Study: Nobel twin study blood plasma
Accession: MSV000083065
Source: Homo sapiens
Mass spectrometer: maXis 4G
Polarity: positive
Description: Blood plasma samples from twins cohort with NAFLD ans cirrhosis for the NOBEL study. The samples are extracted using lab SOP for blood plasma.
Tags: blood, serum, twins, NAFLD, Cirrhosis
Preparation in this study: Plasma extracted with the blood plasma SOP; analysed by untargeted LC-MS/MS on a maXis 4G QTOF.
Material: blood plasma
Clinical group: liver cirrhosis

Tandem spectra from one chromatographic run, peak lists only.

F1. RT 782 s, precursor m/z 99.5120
{"msms": [[88.004, 70], [89.001, 30], [97.011, 100], [98.005, 23]]}

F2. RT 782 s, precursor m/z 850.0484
{"msms": [[125.000, 6], [146.980, 6], [184.074, 100], [185.077, 9], [225.927, 4], [245.940, 4], [319.933, 5], [665.506, 9], [675.976, 9], [807.998, 69], [809.012, 11], [834.603, 7], [835.604, 4], [850.045, 8]]}

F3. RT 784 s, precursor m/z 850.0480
{"msms": [[125.000, 5], [146.981, 5], [184.073, 84], [185.075, 6], [248.919, 4], [635.962, 3], [655.972, 4], [675.982, 4], [808.001, 100], [809.006, 15], [834.602, 16], [835.600, 6], [847.639, 4], [850.048, 14]]}

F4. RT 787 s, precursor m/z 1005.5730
{"msms": [[159.081, 25], [163.111, 14], [184.073, 18], [201.090, 80], [215.142, 20], [257.155, 100], [258.157, 29], [619.280, 12], [671.316, 8], [727.376, 20], [731.408, 14], [732.405, 9], [783.446, 12], [1003.246, 8]]}

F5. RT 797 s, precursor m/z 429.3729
{"msms": [[149.097, 9], [163.114, 17], [165.090, 100], [167.053, 10], [171.088, 10], [177.090, 19], [179.104, 10], [201.127, 9], [203.017, 11], [205.125, 28], [295.064, 8], [303.229, 9], [418.286, 12], [429.377, 80]]}

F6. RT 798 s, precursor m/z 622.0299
{"msms": [[210.922, 5], [246.928, 5], [247.931, 4], [248.983, 5], [274.933, 5], [343.224, 7], [351.964, 6], [413.973, 5], [475.991, 4], [477.990, 8], [539.999, 9], [619.354, 4], [620.522, 6], [622.032, 100]]}

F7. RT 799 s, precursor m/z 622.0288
{"msms": [[235.036, 4], [245.939, 4], [287.947, 6], [343.236, 6], [351.966, 4], [353.950, 5], [477.403, 4], [477.992, 5], [540.002, 11], [541.006, 5], [618.536, 4], [619.597, 5], [620.445, 8], [622.031, 100]]}

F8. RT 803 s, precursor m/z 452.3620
{"msms": [[116.074, 4], [125.090, 6], [137.128, 4], [184.074, 4], [187.044, 6], [201.071, 4], [251.121, 5], [271.832, 5], [397.229, 4], [436.406, 4], [449.293, 16], [450.234, 7], [450.287, 21], [452.363, 100]]}

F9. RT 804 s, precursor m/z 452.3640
{"msms": [[95.083, 10], [97.106, 8], [135.081, 11], [151.105, 7], [262.021, 8], [321.932, 9], [333.191, 8], [395.200, 9], [436.427, 13], [449.288, 38], [450.168, 8], [450.256, 10], [450.299, 26], [452.362, 100]]}

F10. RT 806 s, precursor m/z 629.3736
{"msms": [[126.025, 6], [195.151, 9], [251.185, 5], [395.148, 5], [453.335, 6], [463.270, 6], [529.349, 6], [625.385, 5], [625.944, 6], [626.392, 38], [627.301, 11], [627.388, 8], [627.530, 9], [629.373, 100]]}

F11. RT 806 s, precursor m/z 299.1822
{"msms": [[127.089, 5], [148.066, 5], [149.131, 6], [175.101, 6], [215.130, 4], [251.907, 4], [256.085, 5], [279.221, 12], [297.245, 4], [299.183, 100]]}

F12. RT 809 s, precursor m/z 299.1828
{"msms": [[115.054, 10], [181.071, 7], [194.996, 4], [209.147, 7], [223.210, 5], [239.104, 6], [251.907, 6], [252.879, 6], [252.914, 8], [253.177, 5], [282.292, 7], [283.268, 7], [297.177, 6], [299.184, 100]]}

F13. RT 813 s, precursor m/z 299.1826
{"msms": [[95.084, 7], [109.098, 8], [111.114, 10], [157.077, 10], [188.091, 9], [203.114, 8], [239.125, 11], [253.182, 8], [258.131, 12], [281.215, 8], [297.163, 12], [297.241, 9], [297.296, 13], [299.185, 100]]}

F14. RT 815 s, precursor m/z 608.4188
{"msms": [[126.138, 3], [180.072, 3], [265.272, 4], [269.992, 3], [277.148, 6], [308.291, 4], [330.127, 3], [433.406, 4], [538.225, 4], [592.504, 4], [604.833, 5], [605.438, 3], [605.556, 4], [608.420, 100]]}

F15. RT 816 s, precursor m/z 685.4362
{"msms": [[91.057, 2], [101.068, 2], [114.059, 3], [170.035, 3], [225.018, 2], [256.122, 3], [299.193, 3], [337.264, 2], [370.314, 3], [383.138, 2], [392.297, 3], [683.544, 3], [683.633, 2], [685.436, 100]]}

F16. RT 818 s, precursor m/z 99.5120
{"msms": [[88.005, 53], [97.008, 100], [98.011, 49]]}

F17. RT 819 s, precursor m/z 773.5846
{"msms": [[86.098, 3], [124.999, 6], [146.984, 6], [164.007, 4], [184.073, 100], [185.077, 8], [186.078, 3], [385.279, 3], [573.487, 3], [769.602, 5], [770.553, 4], [770.602, 4], [771.607, 3], [773.591, 10]]}

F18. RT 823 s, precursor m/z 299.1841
{"msms": [[119.064, 5], [148.117, 5], [201.128, 6], [214.099, 4], [229.150, 6], [235.011, 5], [240.087, 4], [253.181, 7], [259.133, 5], [260.972, 6], [281.153, 6], [295.774, 6], [297.163, 5], [299.183, 100]]}

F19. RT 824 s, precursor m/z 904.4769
{"msms": [[86.096, 9], [146.980, 20], [184.069, 12], [246.089, 14], [266.062, 9], [275.967, 10], [305.982, 100], [307.983, 9], [465.941, 9], [889.608, 9], [901.658, 9], [901.696, 10], [902.478, 13], [904.475, 61]]}

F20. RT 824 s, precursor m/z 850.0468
{"msms": [[86.096, 16], [175.985, 10], [184.072, 40], [305.980, 21], [543.951, 9], [673.512, 11], [675.975, 18], [778.537, 18], [808.003, 100], [808.999, 23], [846.542, 9], [846.648, 42], [847.646, 56], [850.051, 17]]}

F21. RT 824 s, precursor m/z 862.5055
{"msms": [[146.980, 52], [184.074, 23], [290.982, 16], [599.525, 37], [600.507, 18], [621.480, 60], [622.488, 19], [666.520, 25], [745.467, 35], [746.501, 19], [747.495, 28], [804.552, 42], [858.599, 19], [862.511, 100]]}

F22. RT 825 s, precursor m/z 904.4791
{"msms": [[146.980, 32], [164.006, 11], [184.072, 30], [263.236, 16], [281.053, 11], [305.981, 100], [306.976, 24], [635.476, 11], [779.522, 15], [835.623, 12], [846.650, 18], [900.684, 11], [901.589, 13], [904.487, 66]]}

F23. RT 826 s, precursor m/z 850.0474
{"msms": [[146.981, 29], [184.072, 71], [227.921, 17], [246.921, 19], [305.979, 16], [542.488, 14], [719.452, 12], [780.562, 13], [794.511, 13], [808.005, 100], [809.002, 24], [846.519, 17], [846.632, 18], [847.528, 12]]}

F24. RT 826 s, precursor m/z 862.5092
{"msms": [[86.095, 32], [146.983, 100], [184.075, 97], [221.110, 26], [621.486, 67], [622.488, 30], [674.543, 22], [675.524, 24], [745.478, 24], [746.486, 43], [804.560, 84], [860.466, 41], [860.621, 49], [862.517, 94]]}

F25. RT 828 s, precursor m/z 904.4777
{"msms": [[146.982, 12], [184.072, 18], [185.991, 8], [259.209, 7], [305.981, 61], [306.982, 23], [307.993, 11], [437.223, 7], [622.521, 7], [738.508, 9], [804.562, 9], [835.601, 20], [902.476, 19], [904.477, 100]]}

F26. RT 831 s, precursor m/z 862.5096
{"msms": [[86.095, 18], [125.001, 12], [146.982, 100], [184.077, 20], [561.523, 13], [621.490, 58], [745.482, 22], [794.500, 14], [802.539, 16], [804.550, 35], [805.559, 17], [859.605, 13], [859.637, 13], [862.513, 94]]}

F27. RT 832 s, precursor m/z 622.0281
{"msms": [[95.084, 6], [155.147, 5], [220.102, 5], [223.101, 6], [236.238, 5], [262.252, 12], [289.941, 9], [292.934, 5], [329.958, 6], [354.015, 5], [413.971, 5], [477.989, 6], [602.584, 12], [622.031, 100]]}

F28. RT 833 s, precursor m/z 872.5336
{"msms": [[86.097, 44], [146.979, 50], [184.071, 61], [275.975, 19], [375.219, 20], [621.488, 25], [745.465, 31], [802.523, 25], [804.556, 100], [805.549, 55], [806.557, 21], [817.591, 18], [852.439, 17], [872.536, 28]]}

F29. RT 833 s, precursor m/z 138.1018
{"msms": [[110.066, 5], [110.097, 13], [116.971, 16], [123.061, 14], [138.102, 100]]}

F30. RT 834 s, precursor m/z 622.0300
{"msms": [[161.021, 6], [185.954, 6], [212.913, 6], [225.045, 7], [228.913, 8], [245.937, 7], [262.255, 9], [331.948, 13], [361.271, 6], [394.960, 6], [540.004, 22], [569.468, 6], [619.476, 9], [622.028, 100]]}

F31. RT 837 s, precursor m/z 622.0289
{"msms": [[165.091, 4], [186.960, 3], [213.137, 4], [213.961, 4], [282.166, 3], [351.957, 4], [411.978, 6], [475.981, 3], [477.990, 4], [540.009, 9], [558.009, 4], [561.473, 4], [579.384, 4], [622.032, 100]]}

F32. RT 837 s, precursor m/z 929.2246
{"msms": [[146.982, 14], [267.001, 17], [299.062, 22], [301.065, 16], [341.013, 17], [355.072, 57], [356.076, 19], [357.062, 14], [359.032, 21], [371.100, 39], [429.097, 15], [445.119, 20], [804.574, 18], [929.229, 100]]}

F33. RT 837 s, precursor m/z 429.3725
{"msms": [[80.947, 13], [119.065, 15], [145.956, 13], [165.090, 100], [174.053, 20], [177.091, 27], [191.105, 20], [205.121, 14], [213.161, 13], [222.150, 13], [313.173, 16], [408.268, 14], [427.214, 21], [429.377, 79]]}

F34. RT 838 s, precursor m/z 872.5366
{"msms": [[86.094, 20], [146.981, 72], [163.014, 16], [184.079, 28], [214.996, 16], [472.104, 15], [599.512, 27], [621.481, 50], [745.482, 18], [746.476, 16], [804.563, 100], [805.563, 35], [806.562, 15], [810.490, 21]]}

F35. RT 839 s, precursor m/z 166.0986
{"msms": [[80.949, 12], [83.063, 10], [83.092, 11], [85.074, 10], [122.033, 9], [124.086, 100], [125.084, 60], [126.065, 9], [128.953, 11], [137.080, 8], [148.086, 31], [149.025, 9], [149.070, 8], [166.096, 99]]}

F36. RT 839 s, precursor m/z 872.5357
{"msms": [[146.981, 74], [184.073, 34], [188.106, 17], [189.164, 17], [305.975, 40], [622.491, 18], [746.470, 15], [804.545, 100], [805.550, 42], [805.614, 42], [808.580, 19], [810.569, 20], [869.492, 16], [872.539, 35]]}

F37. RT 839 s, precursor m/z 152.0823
{"msms": [[86.057, 14], [95.058, 14], [110.066, 9], [113.105, 16], [124.090, 13], [125.068, 15], [130.964, 10], [134.030, 15], [134.069, 28], [135.064, 10], [152.083, 100]]}

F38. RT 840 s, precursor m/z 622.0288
{"msms": [[101.057, 5], [117.956, 6], [156.953, 6], [266.926, 8], [271.957, 6], [291.304, 7], [311.947, 6], [416.967, 6], [477.985, 9], [540.004, 21], [558.020, 9], [607.792, 6], [619.599, 8], [622.031, 100]]}

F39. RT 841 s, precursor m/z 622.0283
{"msms": [[104.107, 8], [123.117, 7], [191.968, 8], [194.069, 7], [225.931, 7], [245.936, 11], [287.997, 7], [309.949, 9], [385.182, 8], [540.001, 12], [558.024, 11], [602.580, 14], [618.826, 8], [622.027, 100]]}

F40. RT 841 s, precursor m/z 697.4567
{"msms": [[80.949, 21], [95.085, 8], [124.998, 27], [184.074, 100], [194.094, 8], [211.187, 9], [381.349, 7], [561.136, 8], [572.642, 6], [635.428, 7], [639.501, 45], [640.498, 6], [641.509, 8], [697.458, 15]]}

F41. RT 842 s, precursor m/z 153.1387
{"msms": [[83.062, 11], [98.963, 10], [109.076, 10], [110.070, 24], [111.064, 15], [112.060, 9], [124.087, 19], [153.138, 100]]}

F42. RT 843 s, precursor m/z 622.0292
{"msms": [[101.072, 7], [130.045, 5], [137.058, 6], [228.911, 9], [245.940, 9], [267.940, 7], [273.252, 5], [290.926, 11], [311.142, 6], [329.962, 6], [411.992, 6], [557.262, 5], [558.020, 8], [622.029, 100]]}

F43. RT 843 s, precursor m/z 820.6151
{"msms": [[86.096, 19], [124.999, 7], [146.982, 11], [147.115, 7], [184.072, 100], [568.505, 7], [633.480, 5], [757.476, 5], [804.554, 6], [816.592, 19], [817.556, 10], [817.594, 7], [818.601, 14], [820.620, 17]]}

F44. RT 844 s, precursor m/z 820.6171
{"msms": [[86.096, 15], [146.981, 12], [184.073, 100], [305.982, 11], [692.489, 11], [751.563, 10], [758.514, 14], [804.546, 17], [816.560, 11], [816.604, 17], [817.588, 26], [818.536, 14], [818.596, 32], [820.628, 45]]}

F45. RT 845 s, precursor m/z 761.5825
{"msms": [[124.999, 6], [184.074, 100], [185.076, 17], [186.079, 2], [757.554, 6], [758.564, 21], [759.567, 7], [759.636, 4]]}

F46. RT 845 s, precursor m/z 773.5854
{"msms": [[86.098, 4], [120.965, 6], [125.002, 3], [146.982, 15], [164.010, 5], [184.074, 100], [186.077, 3], [595.466, 10], [635.538, 4], [719.462, 5], [769.594, 7], [769.640, 4], [770.585, 4], [773.590, 11]]}

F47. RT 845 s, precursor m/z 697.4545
{"msms": [[80.948, 17], [82.944, 26], [124.999, 17], [179.997, 9], [184.074, 100], [190.997, 12], [338.293, 11], [383.174, 9], [639.492, 24], [640.494, 19], [654.436, 9], [694.559, 9], [694.618, 14], [697.456, 19]]}

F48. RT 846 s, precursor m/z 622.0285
{"msms": [[150.138, 5], [226.918, 6], [251.944, 6], [271.004, 5], [275.926, 7], [285.955, 5], [351.964, 6], [362.328, 5], [371.977, 6], [395.020, 6], [455.996, 5], [541.012, 5], [558.016, 6], [622.029, 100]]}

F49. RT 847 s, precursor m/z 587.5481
{"msms": [[191.177, 8], [191.770, 9], [206.890, 8], [209.079, 8], [248.977, 8], [280.097, 10], [292.045, 9], [304.981, 10], [315.046, 8], [393.114, 10], [584.519, 10], [585.456, 16], [585.542, 9], [587.549, 100]]}

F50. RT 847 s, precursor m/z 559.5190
{"msms": [[144.109, 8], [151.108, 6], [172.978, 6], [183.063, 6], [209.029, 6], [235.041, 6], [239.125, 7], [275.157, 6], [318.784, 6], [331.135, 6], [379.132, 9], [451.990, 8], [472.255, 6], [559.521, 100]]}

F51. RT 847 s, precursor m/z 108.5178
{"msms": [[81.044, 56], [99.515, 100], [100.511, 36]]}

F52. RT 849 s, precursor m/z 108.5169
{"msms": [[75.945, 100], [101.985, 90], [102.033, 40]]}

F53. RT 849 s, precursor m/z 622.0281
{"msms": [[208.960, 8], [221.068, 8], [288.936, 7], [289.946, 12], [331.976, 7], [336.949, 7], [350.207, 8], [393.970, 7], [449.220, 7], [461.948, 7], [540.012, 9], [560.510, 8], [620.433, 9], [622.033, 100]]}

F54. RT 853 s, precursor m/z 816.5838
{"msms": [[86.096, 4], [125.001, 3], [146.981, 8], [184.074, 100], [185.073, 6], [186.080, 6], [812.615, 15], [813.621, 17], [814.544, 5], [814.616, 3], [816.593, 6]]}

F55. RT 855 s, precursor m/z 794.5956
{"msms": [[86.096, 4], [124.999, 4], [146.980, 3], [184.072, 100], [185.078, 3], [611.504, 3], [651.535, 11], [652.532, 5], [778.542, 4], [790.575, 6], [791.490, 3], [791.563, 5], [792.555, 5], [794.594, 18]]}

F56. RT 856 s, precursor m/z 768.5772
{"msms": [[86.097, 2], [120.967, 4], [124.999, 7], [164.009, 2], [184.073, 100], [185.078, 4], [601.523, 3], [625.524, 4], [626.521, 3], [627.528, 3], [628.522, 4], [764.514, 3], [765.484, 3], [766.567, 3]]}

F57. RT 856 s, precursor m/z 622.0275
{"msms": [[155.065, 10], [226.901, 14], [227.921, 11], [228.908, 14], [245.999, 7], [254.836, 9], [269.932, 7], [332.996, 10], [390.954, 8], [436.975, 8], [521.094, 9], [559.515, 10], [619.312, 8], [622.028, 100]]}

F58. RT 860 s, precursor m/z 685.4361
{"msms": [[665.456, 1], [685.436, 100]]}

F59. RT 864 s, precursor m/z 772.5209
{"msms": [[109.075, 8], [110.071, 42], [111.071, 6], [111.091, 6], [113.072, 12], [124.998, 3], [146.982, 8], [184.073, 100], [185.076, 7], [387.289, 4], [628.539, 6], [768.565, 7], [769.594, 7], [772.514, 9]]}

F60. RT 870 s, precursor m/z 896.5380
{"msms": [[146.982, 55], [184.073, 29], [623.508, 24], [645.480, 59], [646.487, 31], [647.501, 13], [649.513, 20], [769.472, 26], [770.486, 22], [828.550, 100], [829.554, 50], [830.555, 14], [832.579, 17], [833.588, 21]]}

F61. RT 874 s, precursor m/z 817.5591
{"msms": [[86.096, 11], [124.999, 5], [146.982, 24], [184.073, 100], [185.077, 8], [645.485, 6], [751.579, 8], [756.555, 6], [804.550, 19], [805.556, 8], [806.565, 11], [807.576, 5], [813.616, 7], [814.533, 5]]}

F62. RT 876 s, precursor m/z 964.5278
{"msms": [[86.096, 13], [146.982, 30], [184.072, 20], [623.511, 18], [645.485, 52], [646.480, 16], [649.503, 11], [769.475, 19], [770.497, 15], [828.550, 100], [829.557, 46], [830.552, 20], [832.581, 30], [896.530, 11]]}

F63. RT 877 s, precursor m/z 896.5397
{"msms": [[104.106, 23], [146.981, 33], [163.015, 17], [184.076, 50], [315.016, 15], [478.329, 50], [599.505, 16], [645.483, 46], [769.479, 19], [828.552, 100], [829.570, 41], [830.546, 15], [832.582, 28], [896.537, 32]]}

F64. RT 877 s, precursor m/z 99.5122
{"msms": [[78.999, 13], [79.997, 3], [83.997, 6], [88.004, 64], [89.003, 13], [97.009, 100], [98.007, 27]]}

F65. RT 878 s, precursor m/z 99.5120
{"msms": [[78.999, 18], [79.996, 3], [83.997, 5], [88.004, 66], [89.002, 13], [97.009, 100], [98.006, 23]]}

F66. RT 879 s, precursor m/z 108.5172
{"msms": [[78.999, 8], [91.005, 8], [97.009, 36], [98.014, 100], [98.124, 7], [103.950, 8], [106.013, 16], [107.014, 14]]}

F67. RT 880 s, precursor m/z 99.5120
{"msms": [[78.999, 14], [79.997, 6], [88.004, 53], [89.002, 14], [90.000, 2], [97.009, 100], [98.008, 21]]}

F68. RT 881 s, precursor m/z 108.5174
{"msms": [[76.944, 18], [78.020, 20], [87.002, 21], [88.005, 48], [93.006, 32], [93.956, 13], [96.010, 21], [97.012, 100], [97.031, 23], [98.013, 89], [103.017, 21], [105.014, 20], [105.039, 17], [106.016, 36]]}

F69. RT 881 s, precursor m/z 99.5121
{"msms": [[75.925, 4], [76.007, 3], [78.998, 28], [79.998, 3], [83.997, 4], [84.946, 8], [87.101, 4], [88.004, 70], [89.001, 17], [90.001, 4], [94.958, 3], [96.009, 3], [97.009, 100], [98.007, 14]]}

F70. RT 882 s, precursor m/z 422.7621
{"msms": [[86.096, 9], [163.013, 10], [264.268, 5], [331.216, 6], [343.194, 27], [344.205, 7], [361.209, 10], [367.195, 100], [368.197, 35], [369.205, 8], [385.207, 8], [409.284, 7], [419.254, 7], [422.757, 18]]}

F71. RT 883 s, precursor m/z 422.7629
{"msms": [[124.999, 8], [180.957, 10], [313.213, 14], [331.217, 19], [339.214, 11], [343.153, 10], [343.188, 12], [361.210, 20], [363.222, 9], [367.195, 100], [368.206, 26], [371.260, 16], [385.200, 13], [422.767, 9]]}

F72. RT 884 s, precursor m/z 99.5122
{"msms": [[78.003, 10], [79.000, 13], [79.020, 7], [83.996, 7], [85.021, 17], [87.004, 41], [88.004, 47], [89.002, 28], [90.011, 10], [96.010, 20], [96.034, 6], [97.009, 100], [97.028, 45], [98.010, 26]]}

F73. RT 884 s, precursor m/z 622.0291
{"msms": [[212.909, 6], [214.917, 3], [229.921, 4], [245.939, 4], [248.919, 3], [287.943, 3], [289.942, 4], [393.971, 4], [455.982, 3], [457.970, 3], [537.401, 3], [540.006, 16], [558.020, 9], [622.029, 100]]}

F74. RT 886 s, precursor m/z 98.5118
{"msms": [[76.999, 11], [77.998, 70], [81.939, 21], [86.007, 30], [87.005, 100], [88.004, 63], [88.023, 45], [93.000, 20], [96.011, 54], [96.031, 50], [97.007, 68]]}

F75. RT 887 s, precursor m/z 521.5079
{"msms": [[81.070, 8], [214.916, 11], [229.924, 7], [232.927, 9], [247.306, 8], [433.809, 8], [451.490, 13], [462.774, 8], [498.491, 52], [498.699, 15], [499.006, 13], [507.496, 100], [507.999, 28], [508.506, 15]]}

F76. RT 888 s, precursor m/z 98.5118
{"msms": [[77.999, 21], [83.974, 15], [85.025, 23], [87.005, 100], [88.005, 45], [89.009, 16], [90.950, 26], [96.008, 95], [96.036, 52], [97.010, 86]]}

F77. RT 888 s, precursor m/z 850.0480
{"msms": [[299.926, 11], [411.948, 10], [431.942, 9], [516.651, 8], [563.971, 9], [675.986, 6], [692.825, 6], [695.988, 6], [709.349, 6], [711.677, 7], [721.479, 6], [808.001, 100], [809.013, 27], [850.049, 29]]}

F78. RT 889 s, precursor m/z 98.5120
{"msms": [[77.999, 8], [87.003, 100], [87.042, 4], [88.002, 20], [95.031, 13], [96.009, 78], [96.033, 11], [97.010, 17]]}

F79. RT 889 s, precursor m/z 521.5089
{"msms": [[215.828, 12], [229.927, 19], [259.922, 11], [303.903, 11], [430.499, 11], [451.479, 17], [459.156, 14], [460.497, 11], [498.490, 92], [498.986, 11], [507.496, 100], [507.996, 20], [509.994, 13], [516.504, 14]]}

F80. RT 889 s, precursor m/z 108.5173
{"msms": [[77.999, 43], [86.007, 9], [87.004, 44], [89.942, 7], [95.009, 9], [96.011, 100], [99.014, 18], [99.932, 4], [105.021, 10], [106.019, 9], [106.036, 32]]}

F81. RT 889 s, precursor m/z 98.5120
{"msms": [[76.014, 6], [77.999, 23], [78.062, 2], [81.924, 4], [82.997, 18], [83.998, 5], [86.006, 5], [87.004, 100], [88.004, 14], [88.025, 5], [95.856, 5], [96.009, 57], [96.032, 5], [97.011, 11]]}

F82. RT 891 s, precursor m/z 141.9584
{"msms": [[84.959, 46], [88.932, 15], [89.940, 19], [90.949, 30], [97.968, 100], [112.951, 12], [113.965, 70], [115.965, 11], [117.959, 14], [118.943, 11], [130.964, 20], [131.972, 33], [135.991, 12], [141.958, 69]]}

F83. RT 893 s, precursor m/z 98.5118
{"msms": [[77.001, 2], [77.999, 25], [82.996, 3], [86.007, 2], [86.973, 2], [87.004, 100], [87.026, 2], [95.010, 3], [96.009, 60]]}

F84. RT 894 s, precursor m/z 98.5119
{"msms": [[77.998, 19], [82.994, 2], [87.003, 100], [90.947, 2], [95.011, 3], [96.009, 82], [97.010, 2]]}

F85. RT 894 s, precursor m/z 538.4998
{"msms": [[227.924, 11], [341.934, 10], [350.832, 9], [373.105, 9], [442.488, 9], [454.929, 11], [480.486, 30], [498.052, 13], [498.493, 100], [499.006, 9], [507.498, 82], [508.002, 24], [509.997, 22], [510.495, 9]]}

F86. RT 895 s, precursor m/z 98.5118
{"msms": [[77.999, 16], [82.996, 4], [86.006, 3], [87.004, 100], [88.004, 3], [96.009, 63], [97.009, 4]]}

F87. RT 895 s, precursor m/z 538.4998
{"msms": [[165.036, 14], [190.870, 13], [302.832, 12], [326.222, 11], [407.253, 12], [424.459, 15], [433.940, 16], [452.487, 12], [471.749, 12], [489.484, 24], [498.507, 15], [498.990, 30], [507.500, 100], [510.009, 13]]}

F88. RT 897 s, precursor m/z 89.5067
{"msms": [[77.999, 22], [79.018, 4], [81.937, 6], [82.996, 6], [86.008, 6], [87.004, 100], [87.069, 2], [88.002, 5]]}

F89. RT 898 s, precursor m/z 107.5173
{"msms": [[77.998, 22], [81.937, 13], [86.006, 12], [87.004, 100], [88.932, 8], [89.940, 3], [90.903, 3], [90.948, 6], [95.012, 6], [96.009, 39], [97.954, 3], [98.940, 2], [99.948, 14], [105.933, 4]]}

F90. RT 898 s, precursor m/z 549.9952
{"msms": [[113.962, 4], [115.959, 25], [133.971, 6], [508.980, 5], [517.991, 4], [525.997, 6], [526.990, 75], [527.491, 14], [529.498, 15], [530.001, 5], [537.499, 8], [538.501, 100], [539.001, 24], [539.502, 15]]}

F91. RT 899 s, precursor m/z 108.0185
{"msms": [[77.000, 5], [77.999, 22], [81.937, 6], [82.997, 4], [86.006, 13], [87.004, 100], [88.931, 9], [90.947, 8], [95.011, 7], [96.009, 42], [97.011, 4], [99.012, 6], [99.948, 5], [105.935, 9]]}
